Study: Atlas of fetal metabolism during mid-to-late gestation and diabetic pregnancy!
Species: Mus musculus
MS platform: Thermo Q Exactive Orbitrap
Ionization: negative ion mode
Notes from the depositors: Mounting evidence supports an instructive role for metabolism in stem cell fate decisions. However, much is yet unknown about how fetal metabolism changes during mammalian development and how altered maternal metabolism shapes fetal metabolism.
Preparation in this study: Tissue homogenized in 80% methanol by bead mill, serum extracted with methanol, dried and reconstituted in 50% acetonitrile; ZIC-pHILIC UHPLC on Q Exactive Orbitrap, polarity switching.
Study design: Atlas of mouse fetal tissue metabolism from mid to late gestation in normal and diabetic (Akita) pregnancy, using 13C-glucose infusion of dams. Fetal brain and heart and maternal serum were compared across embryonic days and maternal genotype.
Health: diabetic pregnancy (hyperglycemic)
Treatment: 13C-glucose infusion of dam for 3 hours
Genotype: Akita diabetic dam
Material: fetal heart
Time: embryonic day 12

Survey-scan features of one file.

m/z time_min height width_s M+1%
225.0335 5.47 1.7e5 31 -
434.1594 5.47 1.4e5 25 19
122.9745 5.47 1.4e5 66 -
607.1130 5.47 1.4e5 22 25
821.1537 5.47 1.2e5 22 26
187.0602 5.47 1.0e5 31 -
298.9628 5.47 9.1e4 31 -
203.0300 5.47 9.1e4 22 -
78.9572 5.47 9.0e4 16 -
182.9555 5.47 8.9e4 151 -
459.0491 5.47 8.6e4 22 -
843.1352 5.47 8.5e4 25 23
425.0787 5.47 8.5e4 28 -
99.7710 5.47 7.4e4 22 -
323.0205 5.47 6.8e4 25 -
829.1388 5.47 5.2e4 16 -
606.1163 5.47 4.7e4 22 -
810.2143 5.47 4.3e4 22 -
837.1210 5.47 3.8e4 19 -
511.0417 5.47 3.7e4 31 -
581.0330 5.47 3.7e4 25 -
510.1501 5.47 3.6e4 25 -
202.5316 5.47 3.1e4 16 -
618.1558 5.47 2.7e4 22 -
278.0701 5.47 2.3e4 22 -
238.0932 5.47 2.2e4 34 -
361.0538 5.47 2.0e4 25 -
79.9650 5.47 1.5e4 25 -
399.0537 5.53 2.4e5 25 13
80.9730 5.53 2.4e5 19 -
399.0001 5.53 1.5e5 31 -
629.0952 5.53 1.3e5 28 21
643.0915 5.53 1.2e5 31 21
437.0393 5.53 7.4e4 34 -
502.0596 5.53 6.3e4 28 -
146.0811 5.53 6.2e4 31 -
317.0179 5.53 4.4e4 12 -
630.1768 5.53 4.0e4 72 -
217.1076 5.53 3.7e4 34 -
89.0415 5.53 3.7e4 133 -
854.1785 5.53 3.4e4 28 -
164.0919 5.53 3.2e4 22 -
485.0454 5.53 3.1e4 22 -
184.9522 5.53 3.1e4 69 -
157.0244 5.53 3.0e4 50 -
613.1537 5.53 2.7e4 114 -
230.9857 5.53 2.0e4 218 -
338.0315 5.53 1.9e4 12 -
113.0344 5.53 1.8e4 22 -
172.0967 5.53 1.8e4 34 -
121.0141 5.53 1.6e4 69 -
198.9634 5.58 2.0e5 31 -
199.0217 5.58 1.1e5 25 -
99.0073 5.58 1.0e5 34 -
199.0106 5.58 8.3e4 25 -
399.2964 5.58 6.2e4 22 -
398.8732 5.58 5.9e4 25 -
190.9884 5.58 5.6e4 22 -
293.1142 5.58 5.0e4 28 -
438.1378 5.58 4.9e4 34 -
413.0457 5.58 3.5e4 22 -
814.2067 5.58 2.8e4 38 -
399.0070 5.58 2.3e4 19 -
166.0650 5.58 1.9e4 123 -
99.0064 5.58 1.9e4 53 -
237.1339 5.58 1.8e4 123 -
180.0323 5.58 1.6e4 22 -
171.0653 5.63 2.6e5 37 10
199.1123 5.63 2.4e5 28 -
85.0282 5.63 1.6e5 40 -
199.0742 5.63 1.6e5 31 -
199.0553 5.63 1.3e5 19 -
391.0319 5.63 5.3e4 15 -
398.0537 5.63 4.9e4 19 -
433.0203 5.63 4.4e4 15 -
182.9959 5.63 3.8e4 47 -
239.0171 5.63 3.5e4 34 -
182.9455 5.63 3.0e4 50 -
315.0026 5.63 2.9e4 15 -
399.0237 5.63 2.9e4 19 -
628.0983 5.63 2.7e4 19 -
865.1171 5.63 2.5e4 25 -
210.0800 5.63 2.5e4 66 -
267.0508 5.63 2.3e4 15 -
261.0057 5.63 2.2e4 19 -
172.9974 5.63 2.1e4 31 -
184.8940 5.63 1.9e4 44 -
116.0376 5.63 1.8e4 12 -
117.0672 5.63 1.7e4 28 -
199.0161 5.68 1.2e5 34 -
443.0461 5.68 1.0e5 37 -
150.0410 5.68 7.0e4 28 -
632.1508 5.68 6.4e4 34 -
190.9916 5.68 6.1e4 37 -
128.0705 5.68 5.5e4 31 -
191.0280 5.68 4.9e4 22 -
182.9296 5.68 4.0e4 95 -
129.0341 5.68 3.2e4 34 -
182.9798 5.68 3.2e4 31 -
129.0022 5.68 2.5e4 34 -
443.1068 5.73 2.9e5 25 14
433.1223 5.73 2.0e5 22 19
576.1625 5.73 1.6e5 19 20
152.5336 5.73 8.0e4 25 -
254.9950 5.73 6.8e4 41 -
236.9930 5.73 6.7e4 41 -
420.1272 5.73 6.4e4 28 -
191.0095 5.73 5.7e4 25 -
182.9491 5.73 3.5e4 28 -
286.9914 5.73 2.6e4 43 -
111.0076 5.73 2.5e4 44 -
213.0012 5.73 1.9e4 16 -
380.9883 5.78 1.1e5 25 -
388.0811 5.78 1.0e5 25 -
215.0554 5.78 7.6e4 34 -
261.0120 5.78 7.5e4 31 -
233.0775 5.78 7.4e4 34 -
351.0710 5.78 6.9e4 19 -
191.0484 5.78 6.2e4 34 -
93.0439 5.78 5.5e4 31 -
190.0711 5.78 4.8e4 50 -
326.9835 5.78 3.7e4 22 -
379.1008 5.78 3.1e4 25 -
432.1066 5.78 2.7e4 38 -
349.0901 5.78 2.6e4 16 -
621.2126 5.78 2.6e4 43 -
125.0960 5.78 2.3e4 19 -
510.9588 5.78 2.2e4 12 -
365.1220 5.78 2.2e4 13 -
336.0703 5.78 2.1e4 13 -
129.0129 5.78 2.1e4 31 -
305.0013 5.78 2.0e4 41 -
143.0114 5.78 1.9e4 73 -
70.2425 5.78 1.5e4 25 -
372.9704 5.84 1.9e5 19 16
293.9970 5.84 1.0e5 22 -
450.9797 5.84 9.9e4 22 -
152.9947 5.84 7.8e4 25 -
165.0757 5.84 5.5e4 31 -
371.9741 5.84 4.7e4 19 -
143.0451 5.84 3.5e4 41 -
364.9846 5.84 3.3e4 16 -
324.9931 5.84 2.6e4 16 -
137.0264 5.84 2.5e4 215 -
231.1233 5.84 2.5e4 44 -
208.0277 5.84 1.9e4 22 -
356.0920 5.84 1.6e4 19 -
204.0296 5.84 1.4e4 37 -
124.0062 5.89 2.9e5 31 -
480.1398 5.89 2.7e5 22 17
239.5663 5.89 2.4e5 25 15
137.9855 5.89 9.4e4 34 -
398.0999 5.89 5.0e4 22 -
258.9208 5.89 4.4e4 22 -
276.9315 5.89 3.5e4 16 -
185.0561 5.89 2.9e4 31 -
230.0100 5.89 2.5e4 16 -
379.9921 5.89 2.4e4 50 -
220.0822 5.89 2.3e4 44 -
390.9817 5.89 2.0e4 28 -
298.9132 5.89 1.9e4 16 -
245.1027 5.89 1.8e4 25 -
784.1494 5.94 1.2e5 25 33
151.0250 5.94 1.2e5 31 -
189.0758 5.94 6.7e4 85 -
152.0011 5.94 6.5e4 25 -
184.9671 5.94 5.9e4 51 -
235.9532 5.94 5.0e4 15 -
391.5712 5.94 4.2e4 22 -
377.1409 5.94 4.1e4 32 -
114.0586 5.94 4.1e4 15 -
217.0712 5.94 3.2e4 44 -
502.1219 5.94 3.1e4 16 -
188.0234 5.94 3.1e4 12 -
154.0474 5.94 3.1e4 12 -
134.9718 5.94 2.7e4 12 -
336.8983 5.94 2.7e4 16 -
279.0983 5.94 2.0e4 25 -
172.9570 5.99 3.0e5 22 -
170.9959 5.99 2.0e5 151 -
192.0870 5.99 1.3e5 28 -
206.0461 5.99 1.2e5 31 -
250.0364 5.99 9.6e4 28 -
140.9851 5.99 9.0e4 35 -
122.9663 5.99 6.1e4 32 -
183.0301 5.99 4.6e4 54 -
154.9462 5.99 4.0e4 28 -
139.0059 5.99 3.9e4 47 -
232.9242 5.99 3.8e4 25 -
166.0305 5.99 3.2e4 95 -
173.9567 5.99 2.8e4 48 -
215.0469 5.99 2.7e4 19 -
290.0291 5.99 2.6e4 19 -
406.9018 5.99 2.5e4 15 -
188.9383 5.99 2.5e4 25 -
302.1355 5.99 2.3e4 19 -
166.0458 5.99 2.1e4 25 -
253.9958 5.99 1.9e4 12 -
253.0191 5.99 1.8e4 12 -
115.0518 5.99 1.7e4 15 -
